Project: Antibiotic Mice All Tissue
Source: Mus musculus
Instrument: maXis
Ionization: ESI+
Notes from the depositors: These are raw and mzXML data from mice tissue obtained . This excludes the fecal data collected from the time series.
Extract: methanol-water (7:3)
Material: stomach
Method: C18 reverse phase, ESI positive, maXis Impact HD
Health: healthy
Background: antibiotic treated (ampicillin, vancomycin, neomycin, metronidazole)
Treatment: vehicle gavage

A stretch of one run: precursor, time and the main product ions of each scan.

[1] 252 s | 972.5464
|| Peak m/z || Relative intensity ||
|| 101.0690 || 11 ||
|| 198.1314 || 10 ||
|| 226.1185 || 21 ||
|| 245.1293 || 9 ||
|| 246.1382 || 19 ||
|| 257.1242 || 16 ||
|| 258.1257 || 9 ||
|| 344.1995 || 15 ||
|| 353.1835 || 21 ||
|| 354.1784 || 16 ||
|| 370.2110 || 19 ||
|| 413.1650 || 9 ||
|| 465.2827 || 23 ||
|| 466.2665 || 18 ||
|| 483.2821 || 38 ||
|| 490.2597 || 100 ||
|| 491.2534 || 18 ||
|| 505.2482 || 11 ||
|| 603.3430 || 15 ||
|| 826.4775 || 23 ||
|| 827.5026 || 9 ||
|| 972.5444 || 36 ||

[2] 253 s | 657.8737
|| Peak m/z || Relative intensity ||
|| 110.0696 || 9 ||
|| 147.0761 || 30 ||
|| 179.0506 || 10 ||
|| 191.1304 || 9 ||
|| 197.1247 || 7 ||
|| 201.1094 || 8 ||
|| 213.0954 || 8 ||
|| 217.1323 || 8 ||
|| 234.1087 || 48 ||
|| 245.1252 || 19 ||
|| 257.1299 || 9 ||
|| 284.1253 || 8 ||
|| 370.2073 || 8 ||
|| 371.1931 || 8 ||
|| 381.1758 || 10 ||
|| 460.2342 || 15 ||
|| 478.2269 || 100 ||
|| 479.2288 || 21 ||
|| 498.2686 || 11 ||
|| 591.3215 || 24 ||
|| 596.3647 || 9 ||
|| 611.3574 || 8 ||

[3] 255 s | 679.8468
|| Peak m/z || Relative intensity ||
|| 129.1010 || 6 ||
|| 136.0749 || 46 ||
|| 137.0799 || 7 ||
|| 159.0948 || 6 ||
|| 171.1502 || 43 ||
|| 172.1539 || 6 ||
|| 173.1288 || 5 ||
|| 199.1426 || 100 ||
|| 200.1445 || 7 ||
|| 201.0847 || 7 ||
|| 233.1250 || 6 ||
|| 279.1464 || 5 ||
|| 317.1819 || 15 ||
|| 362.2110 || 26 ||
|| 363.2041 || 7 ||
|| 499.2590 || 6 ||
|| 499.7435 || 10 ||
|| 580.7814 || 6 ||
|| 581.2761 || 9 ||
|| 613.3176 || 5 ||
|| 614.3226 || 4 ||
|| 669.3588 || 7 ||

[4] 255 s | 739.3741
|| Peak m/z || Relative intensity ||
|| 216.0995 || 10 ||
|| 217.1350 || 7 ||
|| 242.1464 || 7 ||
|| 243.1096 || 20 ||
|| 257.1286 || 7 ||
|| 260.1588 || 11 ||
|| 344.1701 || 12 ||
|| 359.1786 || 12 ||
|| 374.2050 || 23 ||
|| 377.1960 || 9 ||
|| 385.1870 || 6 ||
|| 472.2358 || 9 ||
|| 487.2396 || 9 ||
|| 488.2274 || 7 ||
|| 489.2481 || 7 ||
|| 600.3069 || 22 ||
|| 601.3002 || 20 ||
|| 618.3277 || 100 ||
|| 619.3342 || 41 ||
|| 620.3326 || 9 ||
|| 731.4146 || 11 ||
|| 732.4305 || 13 ||

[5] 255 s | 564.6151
|| Peak m/z || Relative intensity ||
|| 110.0724 || 16 ||
|| 120.0791 || 100 ||
|| 121.0833 || 9 ||
|| 129.1004 || 22 ||
|| 131.0785 || 13 ||
|| 159.0753 || 15 ||
|| 171.1110 || 10 ||
|| 187.1452 || 9 ||
|| 191.1159 || 38 ||
|| 199.1761 || 10 ||
|| 201.1230 || 14 ||
|| 207.1127 || 18 ||
|| 219.1167 || 19 ||
|| 226.1177 || 13 ||
|| 235.1094 || 20 ||
|| 288.1334 || 11 ||
|| 303.1448 || 11 ||
|| 304.1463 || 9 ||
|| 400.1956 || 15 ||
|| 401.2076 || 8 ||
|| 413.2390 || 13 ||
|| 486.2584 || 12 ||

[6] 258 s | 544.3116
|| Peak m/z || Relative intensity ||
|| 85.0499 || 6 ||
|| 86.0959 || 8 ||
|| 185.1383 || 7 ||
|| 187.1428 || 7 ||
|| 214.1772 || 6 ||
|| 231.1145 || 6 ||
|| 239.1194 || 5 ||
|| 257.0956 || 6 ||
|| 257.1328 || 5 ||
|| 263.1385 || 100 ||
|| 264.1475 || 12 ||
|| 338.2602 || 10 ||
|| 358.1689 || 8 ||
|| 359.1712 || 7 ||
|| 368.1563 || 7 ||
|| 377.2263 || 5 ||
|| 383.2053 || 5 ||
|| 385.1846 || 7 ||
|| 462.2672 || 8 ||
|| 465.2865 || 6 ||
|| 480.2626 || 16 ||
|| 534.1979 || 11 ||

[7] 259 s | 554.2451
|| Peak m/z || Relative intensity ||
|| 110.0707 || 9 ||
|| 120.0762 || 10 ||
|| 126.0184 || 7 ||
|| 157.1013 || 6 ||
|| 165.1271 || 6 ||
|| 184.0761 || 6 ||
|| 197.1267 || 6 ||
|| 199.1500 || 13 ||
|| 208.0623 || 7 ||
|| 217.1281 || 6 ||
|| 227.0979 || 6 ||
|| 240.1139 || 6 ||
|| 241.9984 || 6 ||
|| 300.1234 || 6 ||
|| 311.1574 || 10 ||
|| 337.2580 || 15 ||
|| 354.1668 || 8 ||
|| 355.2591 || 7 ||
|| 518.2150 || 12 ||
|| 536.2389 || 75 ||
|| 537.2303 || 21 ||
|| 554.2462 || 100 ||

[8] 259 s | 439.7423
|| Peak m/z || Relative intensity ||
|| 117.0344 || 4 ||
|| 120.0806 || 28 ||
|| 121.0804 || 5 ||
|| 145.0262 || 11 ||
|| 177.0533 || 100 ||
|| 178.0597 || 18 ||
|| 197.1155 || 4 ||
|| 198.1272 || 5 ||
|| 217.1301 || 11 ||
|| 218.1297 || 6 ||
|| 226.1084 || 5 ||
|| 233.1638 || 17 ||
|| 234.1701 || 4 ||
|| 242.1523 || 6 ||
|| 245.1261 || 16 ||
|| 263.1349 || 6 ||
|| 265.1559 || 25 ||
|| 354.1682 || 4 ||
|| 355.1865 || 4 ||
|| 358.2015 || 4 ||
|| 359.1763 || 8 ||
|| 360.1717 || 6 ||

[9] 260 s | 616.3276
|| Peak m/z || Relative intensity ||
|| 198.1297 || 13 ||
|| 217.1359 || 24 ||
|| 226.1161 || 63 ||
|| 242.1518 || 29 ||
|| 243.1122 || 31 ||
|| 243.1345 || 26 ||
|| 260.1617 || 27 ||
|| 339.1672 || 19 ||
|| 354.1765 || 62 ||
|| 355.1828 || 19 ||
|| 357.1754 || 21 ||
|| 359.1733 || 43 ||
|| 374.2034 || 22 ||
|| 376.2018 || 15 ||
|| 473.2551 || 13 ||
|| 487.2256 || 30 ||
|| 488.2345 || 13 ||
|| 501.2468 || 70 ||
|| 502.2543 || 22 ||
|| 586.3359 || 24 ||
|| 601.3010 || 36 ||
|| 614.3284 || 100 ||

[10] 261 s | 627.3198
|| Peak m/z || Relative intensity ||
|| 136.0741 || 13 ||
|| 155.0832 || 5 ||
|| 182.0818 || 30 ||
|| 211.1407 || 5 ||
|| 217.1324 || 39 ||
|| 218.1351 || 10 ||
|| 230.1156 || 7 ||
|| 245.1266 || 48 ||
|| 246.1302 || 7 ||
|| 257.1247 || 7 ||
|| 264.1261 || 5 ||
|| 325.1879 || 5 ||
|| 329.1495 || 21 ||
|| 355.2347 || 7 ||
|| 359.1653 || 7 ||
|| 426.1997 || 100 ||
|| 427.2049 || 14 ||
|| 471.2549 || 7 ||
|| 539.2896 || 14 ||
|| 599.3159 || 8 ||
|| 618.3315 || 6 ||
|| 624.0360 || 12 ||

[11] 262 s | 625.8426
|| Peak m/z || Relative intensity ||
|| 120.0814 || 6 ||
|| 129.1005 || 5 ||
|| 136.0750 || 4 ||
|| 182.0811 || 10 ||
|| 213.1223 || 6 ||
|| 217.1328 || 27 ||
|| 218.1385 || 4 ||
|| 226.1200 || 5 ||
|| 228.1367 || 4 ||
|| 245.1258 || 20 ||
|| 246.1319 || 4 ||
|| 257.1291 || 6 ||
|| 329.1505 || 11 ||
|| 330.1539 || 4 ||
|| 426.2025 || 24 ||
|| 427.2076 || 13 ||
|| 453.2330 || 4 ||
|| 539.2776 || 5 ||
|| 599.3156 || 8 ||
|| 622.0295 || 43 ||
|| 623.0344 || 100 ||
|| 624.0342 || 24 ||

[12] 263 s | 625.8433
|| Peak m/z || Relative intensity ||
|| 110.0711 || 3 ||
|| 217.1353 || 6 ||
|| 263.1406 || 5 ||
|| 426.1997 || 5 ||
|| 541.0079 || 4 ||
|| 622.0258 || 39 ||
|| 622.9237 || 3 ||
|| 623.0294 || 100 ||
|| 624.0316 || 15 ||

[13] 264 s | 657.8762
|| Peak m/z || Relative intensity ||
|| 129.1002 || 7 ||
|| 216.0966 || 15 ||
|| 223.1155 || 8 ||
|| 227.1789 || 12 ||
|| 242.1470 || 22 ||
|| 243.1337 || 12 ||
|| 245.1288 || 10 ||
|| 260.1592 || 21 ||
|| 300.1897 || 16 ||
|| 320.1618 || 100 ||
|| 321.1572 || 11 ||
|| 330.1649 || 10 ||
|| 340.2591 || 10 ||
|| 349.1924 || 8 ||
|| 368.1572 || 8 ||
|| 370.2089 || 13 ||
|| 433.2422 || 11 ||
|| 466.2611 || 8 ||
|| 481.2561 || 7 ||
|| 573.3062 || 7 ||
|| 591.3182 || 31 ||
|| 611.3469 || 10 ||

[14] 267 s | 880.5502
|| Peak m/z || Relative intensity ||
|| 228.1691 || 10 ||
|| 229.1547 || 25 ||
|| 242.1505 || 26 ||
|| 280.1632 || 7 ||
|| 298.1743 || 33 ||
|| 299.1785 || 6 ||
|| 316.1843 || 21 ||
|| 327.2347 || 9 ||
|| 355.2340 || 18 ||
|| 423.2950 || 6 ||
|| 452.2841 || 15 ||
|| 508.3068 || 7 ||
|| 526.3227 || 100 ||
|| 527.3217 || 36 ||
|| 539.3157 || 13 ||
|| 565.3612 || 16 ||
|| 566.3634 || 7 ||
|| 634.3848 || 10 ||
|| 639.3990 || 7 ||
|| 652.4003 || 51 ||
|| 653.4012 || 22 ||
|| 880.5506 || 39 ||

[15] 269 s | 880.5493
|| Peak m/z || Relative intensity ||
|| 86.0948 || 10 ||
|| 129.1030 || 11 ||
|| 174.0477 || 13 ||
|| 207.0697 || 12 ||
|| 229.1183 || 14 ||
|| 229.1575 || 14 ||
|| 242.1514 || 40 ||
|| 298.1763 || 27 ||
|| 299.1770 || 10 ||
|| 355.2379 || 24 ||
|| 412.2669 || 12 ||
|| 452.2886 || 13 ||
|| 526.3257 || 100 ||
|| 527.3271 || 40 ||
|| 539.3194 || 15 ||
|| 565.3664 || 11 ||
|| 618.3306 || 35 ||
|| 639.4003 || 15 ||
|| 652.4139 || 34 ||
|| 653.3964 || 17 ||
|| 878.4853 || 11 ||
|| 880.5536 || 31 ||

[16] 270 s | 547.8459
|| Peak m/z || Relative intensity ||
|| 120.0810 || 8 ||
|| 129.0988 || 19 ||
|| 157.1342 || 9 ||
|| 185.0921 || 15 ||
|| 185.1289 || 12 ||
|| 187.1054 || 14 ||
|| 211.1535 || 8 ||
|| 227.1748 || 9 ||
|| 229.1143 || 8 ||
|| 229.1566 || 100 ||
|| 230.1573 || 16 ||
|| 263.1349 || 12 ||
|| 272.1571 || 18 ||
|| 298.1744 || 21 ||
|| 316.1872 || 46 ||
|| 343.1977 || 14 ||
|| 344.1933 || 12 ||
|| 411.2543 || 13 ||
|| 428.2873 || 22 ||
|| 456.2785 || 13 ||
|| 508.3046 || 11 ||
|| 526.3275 || 14 ||

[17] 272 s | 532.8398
|| Peak m/z || Relative intensity ||
|| 86.0950 || 8 ||
|| 157.1335 || 8 ||
|| 183.1553 || 7 ||
|| 185.1307 || 11 ||
|| 205.0627 || 10 ||
|| 211.1421 || 6 ||
|| 229.1549 || 100 ||
|| 230.1623 || 13 ||
|| 242.1494 || 6 ||
|| 256.1705 || 6 ||
|| 280.1678 || 4 ||
|| 285.1924 || 5 ||
|| 298.1742 || 10 ||
|| 313.1877 || 23 ||
|| 316.1850 || 11 ||
|| 355.2352 || 8 ||
|| 398.2830 || 6 ||
|| 426.2490 || 7 ||
|| 426.2792 || 11 ||
|| 480.2810 || 5 ||
|| 511.3543 || 4 ||
|| 526.3317 || 10 ||

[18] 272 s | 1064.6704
|| Peak m/z || Relative intensity ||
|| 201.1237 || 9 ||
|| 204.0882 || 8 ||
|| 208.0631 || 7 ||
|| 298.1844 || 15 ||
|| 398.2753 || 8 ||
|| 426.2742 || 15 ||
|| 427.2794 || 18 ||
|| 526.3249 || 100 ||
|| 527.3265 || 31 ||
|| 539.3580 || 23 ||
|| 540.3665 || 12 ||
|| 639.4014 || 20 ||
|| 723.4455 || 8 ||
|| 749.4944 || 18 ||
|| 750.5024 || 10 ||
|| 818.5280 || 9 ||
|| 819.5144 || 13 ||
|| 836.5273 || 43 ||
|| 837.5346 || 16 ||
|| 838.5398 || 13 ||
|| 1061.8541 || 8 ||
|| 1064.6840 || 85 ||

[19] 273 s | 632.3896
|| Peak m/z || Relative intensity ||
|| 185.0918 || 4 ||
|| 200.1027 || 3 ||
|| 211.1432 || 6 ||
|| 229.1546 || 100 ||
|| 230.1583 || 14 ||
|| 270.1789 || 4 ||
|| 280.1639 || 5 ||
|| 296.1570 || 3 ||
|| 298.1759 || 13 ||
|| 313.1869 || 9 ||
|| 316.1870 || 19 ||
|| 317.1881 || 5 ||
|| 367.2005 || 4 ||
|| 411.2565 || 3 ||
|| 426.2669 || 3 ||
|| 512.2871 || 6 ||
|| 526.3214 || 12 ||
|| 527.3345 || 3 ||
|| 597.3726 || 4 ||
|| 625.3749 || 8 ||
|| 626.3713 || 4 ||

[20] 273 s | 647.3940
|| Peak m/z || Relative intensity ||
|| 86.0964 || 5 ||
|| 120.0774 || 3 ||
|| 131.0810 || 4 ||
|| 185.0895 || 4 ||
|| 185.1682 || 3 ||
|| 211.1418 || 5 ||
|| 229.1541 || 100 ||
|| 230.1575 || 13 ||
|| 298.1767 || 13 ||
|| 313.1865 || 4 ||
|| 316.1866 || 19 ||
|| 370.2133 || 4 ||
|| 411.2561 || 5 ||
|| 524.2803 || 3 ||
|| 526.3189 || 12 ||
|| 527.3284 || 5 ||
|| 542.2923 || 4 ||
|| 637.3651 || 4 ||
|| 639.4023 || 3 ||

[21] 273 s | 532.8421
|| Peak m/z || Relative intensity ||
|| 132.0123 || 8 ||
|| 158.0943 || 11 ||
|| 183.1535 || 17 ||
|| 185.1335 || 17 ||
|| 205.0648 || 13 ||
|| 211.1445 || 8 ||
|| 229.1542 || 100 ||
|| 242.1518 || 11 ||
|| 263.1943 || 7 ||
|| 268.1560 || 7 ||
|| 298.1782 || 11 ||
|| 313.1831 || 20 ||
|| 314.1897 || 8 ||
|| 335.2498 || 11 ||
|| 336.2408 || 8 ||
|| 356.2379 || 10 ||
|| 381.2437 || 8 ||
|| 426.2544 || 9 ||
|| 460.2268 || 8 ||
|| 478.2722 || 11 ||
|| 514.2938 || 9 ||
|| 526.3247 || 11 ||

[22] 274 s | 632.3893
|| Peak m/z || Relative intensity ||
|| 120.0810 || 6 ||
|| 155.0851 || 5 ||
|| 157.0973 || 4 ||
|| 157.1360 || 7 ||
|| 185.0912 || 6 ||
|| 200.1059 || 5 ||
|| 229.1569 || 100 ||
|| 230.1551 || 9 ||
|| 270.1695 || 4 ||
|| 271.1442 || 4 ||
|| 298.1818 || 6 ||
|| 313.1924 || 7 ||
|| 316.1874 || 13 ||
|| 317.1937 || 7 ||
|| 398.2529 || 4 ||
|| 441.2438 || 4 ||
|| 474.2376 || 6 ||
|| 495.2557 || 6 ||
|| 512.2876 || 6 ||
|| 513.2891 || 6 ||
|| 526.3265 || 8 ||
|| 625.3616 || 12 ||

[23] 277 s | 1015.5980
|| Peak m/z || Relative intensity ||
|| 138.0569 || 6 ||
|| 227.1834 || 5 ||
|| 337.2529 || 7 ||
|| 462.2702 || 100 ||
|| 463.2706 || 32 ||
|| 464.2838 || 10 ||
|| 466.3093 || 5 ||
|| 480.2858 || 72 ||
|| 481.2831 || 24 ||
|| 482.2830 || 7 ||
|| 498.1692 || 6 ||
|| 498.2221 || 6 ||
|| 498.2938 || 57 ||
|| 499.2917 || 14 ||
|| 500.2927 || 13 ||
|| 516.3010 || 32 ||
|| 517.3050 || 14 ||
|| 538.2727 || 5 ||
|| 667.1884 || 6 ||
|| 750.8430 || 6 ||
|| 958.0183 || 5 ||
|| 997.5614 || 6 ||

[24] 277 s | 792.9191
|| Peak m/z || Relative intensity ||
|| 102.0537 || 7 ||
|| 185.1252 || 7 ||
|| 213.1190 || 6 ||
|| 243.1649 || 6 ||
|| 296.2385 || 6 ||
|| 319.2350 || 8 ||
|| 337.2483 || 13 ||
|| 462.2711 || 100 ||
|| 463.2776 || 28 ||
|| 464.2818 || 11 ||
|| 478.1634 || 5 ||
|| 480.2770 || 83 ||
|| 481.2792 || 16 ||
|| 498.2936 || 63 ||
|| 499.2931 || 7 ||
|| 500.2787 || 9 ||
|| 516.2954 || 24 ||
|| 517.3068 || 9 ||
|| 520.2657 || 7 ||
|| 533.3275 || 6 ||
|| 538.2711 || 9 ||
|| 540.3655 || 5 ||

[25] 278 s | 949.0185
|| Peak m/z || Relative intensity ||
|| 177.0629 || 5 ||
|| 200.1821 || 5 ||
|| 237.1368 || 5 ||
|| 245.1891 || 10 ||
|| 266.1340 || 5 ||
|| 337.2543 || 8 ||
|| 341.1679 || 5 ||
|| 401.2877 || 5 ||
|| 458.3081 || 13 ||
|| 462.2053 || 8 ||
|| 462.2679 || 100 ||
|| 463.2808 || 22 ||
|| 464.2679 || 7 ||
|| 465.2758 || 5 ||
|| 480.2768 || 36 ||
|| 481.2880 || 13 ||
|| 482.2691 || 5 ||
|| 498.2898 || 21 ||
|| 499.2863 || 11 ||
|| 516.2963 || 15 ||
|| 517.2997 || 5 ||
|| 580.2903 || 4 ||

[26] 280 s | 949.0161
|| Peak m/z || Relative intensity ||
|| 132.0986 || 6 ||
|| 190.0459 || 3 ||
|| 192.0606 || 3 ||
|| 207.0600 || 6 ||
|| 208.0613 || 5 ||
|| 245.1863 || 11 ||
|| 246.1931 || 4 ||
|| 337.2534 || 10 ||
|| 338.2513 || 5 ||
|| 445.7187 || 3 ||
|| 458.3095 || 12 ||
|| 459.3097 || 4 ||
|| 462.2690 || 100 ||
|| 463.2737 || 28 ||
|| 464.2691 || 11 ||
|| 480.2761 || 52 ||
|| 481.2872 || 13 ||
|| 482.2783 || 6 ||
|| 498.2873 || 14 ||
|| 499.2870 || 4 ||
|| 516.2993 || 6 ||
|| 642.4348 || 4 ||

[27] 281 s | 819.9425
|| Peak m/z || Relative intensity ||
|| 129.1005 || 19 ||
|| 132.0985 || 13 ||
|| 166.0632 || 13 ||
|| 201.1235 || 11 ||
|| 207.0655 || 11 ||
|| 209.1364 || 15 ||
|| 213.1226 || 11 ||
|| 237.1333 || 67 ||
|| 245.1841 || 77 ||
|| 246.1838 || 11 ||
|| 348.0729 || 10 ||
|| 401.2907 || 11 ||
|| 443.2647 || 11 ||
|| 458.2158 || 14 ||
|| 458.3109 || 100 ||
|| 459.3090 || 48 ||
|| 492.7880 || 16 ||
|| 568.7991 || 11 ||
|| 571.3960 || 76 ||
|| 572.3970 || 13 ||
|| 642.4321 || 58 ||
|| 643.4344 || 12 ||

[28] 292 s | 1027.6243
|| Peak m/z || Relative intensity ||
|| 214.1613 || 9 ||
|| 228.1684 || 11 ||
|| 242.1472 || 17 ||
|| 298.1774 || 10 ||
|| 355.2329 || 15 ||
|| 376.2290 || 12 ||
|| 377.2220 || 11 ||
|| 452.2905 || 10 ||
|| 462.2096 || 9 ||
|| 463.2564 || 14 ||
|| 539.3215 || 11 ||
|| 565.3808 || 16 ||
|| 566.3646 || 15 ||
|| 634.3901 || 12 ||
|| 652.3446 || 9 ||
|| 652.4096 || 52 ||
|| 653.4177 || 21 ||
|| 654.4050 || 8 ||
|| 673.3970 || 53 ||
|| 674.3870 || 19 ||
|| 675.4003 || 17 ||
|| 1027.6301 || 100 ||

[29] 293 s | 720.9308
|| Peak m/z || Relative intensity ||
|| 120.0814 || 13 ||
|| 166.0895 || 8 ||
|| 183.1514 || 22 ||
|| 201.1228 || 10 ||
|| 211.1436 || 42 ||
|| 217.1350 || 9 ||
|| 260.1042 || 11 ||
|| 268.1672 || 10 ||
|| 279.1758 || 13 ||
|| 280.1702 || 9 ||
|| 298.1813 || 14 ||
|| 313.1878 || 14 ||
|| 372.1949 || 11 ||
|| 376.2295 || 100 ||
|| 377.2283 || 29 ||
|| 393.2167 || 10 ||
|| 463.2570 || 31 ||
|| 485.2655 || 9 ||
|| 638.3820 || 9 ||
|| 655.3861 || 26 ||
|| 673.3925 || 34 ||
|| 674.4115 || 11 ||

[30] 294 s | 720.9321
|| Peak m/z || Relative intensity ||
|| 86.0984 || 8 ||
|| 183.1511 || 24 ||
|| 185.0963 || 7 ||
|| 200.1043 || 13 ||
|| 211.1454 || 40 ||
|| 279.1753 || 17 ||
|| 280.1693 || 15 ||
|| 281.1739 || 7 ||
|| 298.1806 || 18 ||
|| 376.2289 || 100 ||
|| 377.2309 || 24 ||
|| 414.2315 || 8 ||
|| 463.2591 || 30 ||
|| 485.2827 || 7 ||
|| 508.3190 || 8 ||
|| 525.2759 || 7 ||
|| 542.2919 || 6 ||
|| 637.3765 || 9 ||
|| 655.3789 || 23 ||
|| 656.3954 || 8 ||
|| 673.4055 || 24 ||
|| 674.3958 || 14 ||
